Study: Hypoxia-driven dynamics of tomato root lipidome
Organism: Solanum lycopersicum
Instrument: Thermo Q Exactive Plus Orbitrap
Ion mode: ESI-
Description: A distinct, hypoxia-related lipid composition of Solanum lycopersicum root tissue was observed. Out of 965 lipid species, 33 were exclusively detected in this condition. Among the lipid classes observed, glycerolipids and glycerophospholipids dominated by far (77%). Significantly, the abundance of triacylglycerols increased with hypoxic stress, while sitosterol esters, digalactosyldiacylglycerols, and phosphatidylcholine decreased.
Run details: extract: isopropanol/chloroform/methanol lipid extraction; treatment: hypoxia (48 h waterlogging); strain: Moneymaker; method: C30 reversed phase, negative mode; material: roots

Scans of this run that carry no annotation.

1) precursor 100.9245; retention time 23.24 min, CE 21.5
m_z: [99.9244, 100.8945, 100.9011, 100.9246, 100.9322, 100.9588, 100.9666, 101.0230]
int: [36.6, 0.7, 0.8, 39.4, 100.0, 0.6, 1.0, 0.8]

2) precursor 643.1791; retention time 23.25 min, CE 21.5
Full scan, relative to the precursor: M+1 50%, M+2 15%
m_z: [100.9322, 103.0056, 115.9195, 158.9745, 163.0367, 318.7610]
int: [23.2, 4.1, 49.1, 100.0, 4.2, 4.1]

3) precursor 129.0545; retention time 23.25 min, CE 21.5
m_z: [85.0280, 99.9243, 101.0229, 129.0545]
int: [100.0, 58.9, 23.9, 48.6]

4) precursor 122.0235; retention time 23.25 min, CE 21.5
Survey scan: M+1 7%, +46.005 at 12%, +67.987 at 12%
m_z: [71.0154, 94.0286, 100.8596, 122.0236]
int: [28.2, 33.4, 4.6, 100.0]

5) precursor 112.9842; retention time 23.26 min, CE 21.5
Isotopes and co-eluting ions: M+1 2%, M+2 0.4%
m_z: [68.9943, 112.9842]
int: [100.0, 10.5]

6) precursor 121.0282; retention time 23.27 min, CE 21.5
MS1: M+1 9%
m_z: [70.8092, 70.8134, 84.7619, 94.0285, 105.7079, 121.0282]
int: [5.5, 5.3, 1.6, 4.3, 1.7, 100.0]

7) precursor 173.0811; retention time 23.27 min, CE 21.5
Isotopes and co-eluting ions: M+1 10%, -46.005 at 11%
m_z: [59.0122, 99.9246, 111.0802, 115.9193, 116.9273, 127.1113, 129.0547, 129.0911, 129.8781, 173.0811]
int: [11.2, 6.8, 65.2, 5.8, 8.7, 3.2, 3.2, 8.8, 11.9, 100.0]

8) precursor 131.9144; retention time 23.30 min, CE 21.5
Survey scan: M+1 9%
m_z: [70.4699, 99.9242, 100.9323, 115.9194]
int: [7.9, 7.6, 5.5, 100.0]

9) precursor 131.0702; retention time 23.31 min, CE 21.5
m_z: [66.8947, 78.8963, 85.0642, 87.0437, 99.9244, 113.9249, 131.0699]
int: [6.8, 7.7, 25.2, 51.9, 48.0, 100.0, 43.8]

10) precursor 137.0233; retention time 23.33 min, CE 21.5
m_z: [67.9988, 93.0332, 108.0205, 137.0232]
int: [8.3, 75.1, 17.4, 100.0]

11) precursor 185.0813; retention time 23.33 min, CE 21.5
m_z: [82.8841, 116.9042, 123.0805, 125.0959, 140.8989, 141.0546, 141.0910, 141.9037, 156.8939, 185.0815]
int: [6.6, 6.6, 12.1, 33.6, 77.4, 7.7, 90.0, 9.0, 100.0, 61.2]

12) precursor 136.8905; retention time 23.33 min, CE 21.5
m_z: [59.9324, 79.0319, 93.0332, 103.1214, 109.8959, 136.8905]
int: [4.0, 4.5, 43.9, 5.2, 4.5, 100.0]

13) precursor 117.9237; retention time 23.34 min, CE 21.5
m_z: [99.9244, 100.9245, 101.9228, 117.9274]
int: [63.6, 8.6, 2.7, 100.0]

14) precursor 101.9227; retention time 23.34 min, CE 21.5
m_z: [81.9224, 86.9134, 99.9244, 101.9226]
int: [4.4, 4.4, 100.0, 96.5]

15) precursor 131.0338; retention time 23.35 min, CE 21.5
m_z: [85.0644, 87.0438, 99.9243, 113.9250, 127.9262, 131.0336]
int: [18.1, 48.4, 38.2, 100.0, 6.1, 24.6]

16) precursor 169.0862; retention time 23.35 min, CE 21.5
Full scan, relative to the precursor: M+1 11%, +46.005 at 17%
m_z: [71.0485, 75.9056, 97.0277, 97.0645, 125.0594, 125.0959, 169.0860]
int: [6.8, 2.8, 3.8, 10.3, 8.6, 100.0, 46.4]

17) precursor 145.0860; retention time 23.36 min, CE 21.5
m_z: [71.0654, 83.0487, 99.9243, 100.9322, 101.0594, 101.9325, 115.9194, 116.9195, 116.9273, 145.0860]
int: [3.0, 4.4, 5.0, 37.3, 4.4, 3.6, 100.0, 10.2, 3.5, 3.4]

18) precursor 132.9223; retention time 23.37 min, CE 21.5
m_z: [100.9322, 115.9194, 116.9196, 132.9222]
int: [7.3, 100.0, 4.6, 19.9]

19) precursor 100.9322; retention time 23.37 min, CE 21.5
m_z: [83.9295, 100.9322]
int: [0.5, 100.0]

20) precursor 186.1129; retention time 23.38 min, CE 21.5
m_z: [97.9140, 125.0960, 139.8885, 141.9037, 142.8973, 158.8921, 186.1127]
int: [2.1, 67.8, 3.4, 5.3, 14.5, 22.1, 100.0]

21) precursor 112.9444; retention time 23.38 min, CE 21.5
m_z: [68.9943]
int: [100.0]

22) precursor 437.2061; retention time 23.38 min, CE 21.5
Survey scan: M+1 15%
m_z: [55.9978, 68.9942, 95.9235, 112.9843, 264.8614, 423.2552]
int: [4.6, 10.0, 4.0, 100.0, 4.0, 4.0]

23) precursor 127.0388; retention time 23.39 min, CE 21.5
m_z: [81.0371, 83.0487, 127.0388]
int: [26.0, 100.0, 66.2]

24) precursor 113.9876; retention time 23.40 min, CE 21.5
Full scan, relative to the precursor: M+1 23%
m_z: [59.0486, 68.9943, 69.9976, 70.8911, 97.9299, 113.9876]
int: [4.7, 100.0, 86.5, 7.7, 17.5, 16.6]

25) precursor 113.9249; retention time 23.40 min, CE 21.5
m_z: [57.0331, 59.0486, 68.9943, 69.9912, 69.9976, 97.9299, 113.9250]
int: [2.6, 3.7, 79.4, 12.4, 71.9, 12.0, 100.0]

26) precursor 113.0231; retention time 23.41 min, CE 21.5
m_z: [68.9943]
int: [100.0]

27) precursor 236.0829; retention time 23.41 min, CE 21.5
m_z: [87.9238, 91.9301, 103.9189, 107.9251, 174.0087, 176.0244, 178.0400, 203.9396, 204.9397, 236.0838]
int: [9.1, 13.7, 17.3, 11.9, 24.3, 77.0, 100.0, 14.5, 14.6, 16.1]

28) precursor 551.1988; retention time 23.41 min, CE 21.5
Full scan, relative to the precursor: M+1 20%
m_z: [50.9695, 64.9069, 68.9942, 69.9113, 69.9156, 112.9843, 125.9721, 134.0919, 425.4361, 454.9718]
int: [2.4, 3.1, 14.9, 16.5, 15.4, 100.0, 2.7, 2.8, 2.8, 3.6]

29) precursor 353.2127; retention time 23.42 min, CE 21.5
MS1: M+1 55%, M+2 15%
m_z: [92.0026, 124.9807, 145.9185, 353.2123]
int: [2.3, 2.3, 2.5, 100.0]

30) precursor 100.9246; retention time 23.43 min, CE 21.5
m_z: [99.9244, 100.9020, 100.9247, 100.9323, 100.9659, 101.0228]
int: [35.2, 0.6, 38.6, 100.0, 0.7, 0.6]
